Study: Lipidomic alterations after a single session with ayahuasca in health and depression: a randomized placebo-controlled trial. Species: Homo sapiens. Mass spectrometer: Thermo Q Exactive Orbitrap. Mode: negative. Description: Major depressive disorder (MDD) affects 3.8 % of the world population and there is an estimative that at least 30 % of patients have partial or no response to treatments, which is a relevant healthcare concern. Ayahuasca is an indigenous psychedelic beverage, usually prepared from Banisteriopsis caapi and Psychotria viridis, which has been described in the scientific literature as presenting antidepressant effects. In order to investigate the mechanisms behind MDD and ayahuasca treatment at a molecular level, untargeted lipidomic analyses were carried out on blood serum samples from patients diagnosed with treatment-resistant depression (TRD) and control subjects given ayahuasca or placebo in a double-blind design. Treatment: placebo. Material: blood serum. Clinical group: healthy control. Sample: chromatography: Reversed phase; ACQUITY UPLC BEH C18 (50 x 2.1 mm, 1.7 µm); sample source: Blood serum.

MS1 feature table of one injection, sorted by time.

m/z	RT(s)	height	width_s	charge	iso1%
220.0104	808	2.1e5	15	-	-
502.9878	809	4.6e5	9	-	-
536.9742	809	3.8e5	18	-	-
206.9803	809	3.6e5	18	-	-
764.9752	809	3.0e5	8	-	-
219.9989	809	2.9e5	29	-	-
912.9206	809	2.7e5	8	-	-
860.9932	809	2.2e5	7	-	-
758.9582	809	2.1e5	5	-	-
347.1710	809	1.4e5	4	-	-
814.9433	809	4.7e5	8	-	-
174.9923	809	4.6e5	28	-	-
552.9702	809	3.9e5	9	-	-
425.0401	809	3.4e5	9	-	-
542.9915	809	3.4e5	9	-	-
345.0345	809	2.8e5	18	-	-
382.9816	809	2.4e5	12	-	-
276.9313	809	2.4e5	12	-	-
848.8773	809	2.2e5	7	-	-
125.0431	809	2.1e5	5	-	-
389.2181	809	2.1e5	11	-	-
712.9614	809	1.9e5	5	-	-
194.9279	809	1.9e5	15	-	-
657.9567	809	1.8e5	7	-	-
137.0244	809	1.4e5	7	-	-
204.0263	810	4.0e5	22	-	-
618.9769	810	3.9e5	7	-	-
157.0355	810	3.3e5	21	-	-
363.0072	812	4.2e5	7	-	-
409.1633	812	3.8e5	13	-	-
494.2242	812	3.6e5	10	-	-
371.2072	812	3.3e5	8	-	-
508.2398	812	3.1e5	7	-	-
365.1371	812	3.1e5	10	-	-
445.2439	812	3.0e5	18	-	-
457.2808	812	3.0e5	8	-	-
362.0155	812	2.9e5	9	-	-
407.1849	812	2.4e5	9	-	-
419.2285	812	2.4e5	11	-	-
552.2659	812	2.3e5	10	-	-
427.2335	812	2.3e5	4	-	-
301.1655	812	2.2e5	14	-	-
467.2051	812	2.1e5	13	-	-
454.1932	812	2.1e5	10	-	-
489.2703	812	2.0e5	15	-	-
536.2703	812	2.0e5	4	-	-
391.1976	812	1.9e5	11	-	-
343.1761	812	1.8e5	5	-	-
317.1245	812	1.3e5	4	-	-
333.1553	812	2.0e5	15	-	-
403.2333	812	1.8e5	15	-	-
341.1962	812	1.6e5	12	-	-
168.0233	812	1.3e5	4	-	-
212.1289	813	1.5e5	6	-	-
275.1499	814	3.2e5	4	-	-
379.1972	814	1.4e5	7	-	-
441.2492	814	1.3e5	4	-	-
471.2596	814	1.3e5	10	-	-
473.2753	815	3.2e5	8	-	-
429.2491	815	2.6e5	13	-	-
508.3564	815	2.2e5	13	-	-
461.2393	815	1.9e5	11	-	-
139.0764	815	1.5e5	14	-	-
357.1559	815	1.5e5	8	-	-
403.2697	815	1.5e5	6	-	-
352.9179	815	1.4e5	4	-	-
217.0200	815	3.3e5	14	-	-
616.9870	815	1.7e5	8	-	-
387.1660	815	1.5e5	5	-	-
239.1288	816	2.0e5	17	-	-
542.9913	816	1.8e5	10	-	-
359.2073	816	1.6e5	10	-	-
361.2232	816	1.5e5	7	-	-
230.0278	816	1.2e5	6	-	-
283.1547	816	1.2e5	4	-	-
147.9630	816	8.6e4	6	-	-
264.9460	817	4.4e5	22	-	-
326.1874	817	3.4e5	7	-	-
141.0110	817	3.1e5	7	-	-
299.1497	817	2.2e5	16	-	-
531.3169	817	2.1e5	9	-	-
127.8972	817	1.3e5	17	-	-
514.3051	817	1.2e5	7	-	-
162.0195	818	2.8e5	23	-	-
763.0128	818	1.7e5	7	-	-
468.3070	818	1.6e5	5	-	-
173.0453	818	1.5e5	8	-	-
375.2387	818	1.5e5	10	-	-
501.2705	818	1.4e5	4	-	-
515.3226	818	1.4e5	6	-	-
283.1913	818	1.2e5	5	-	-
503.2863	818	2.1e5	9	-	-
363.2023	818	1.4e5	5	-	-
188.0049	818	1.1e5	10	-	-
287.1498	818	8.8e4	7	-	-
327.1807	819	1.7e5	11	-	-
423.1786	819	1.5e5	5	-	-
385.0019	819	1.4e5	7	-	-
129.9756	819	1.3e5	8	-	-
345.2284	819	1.2e5	5	-	-
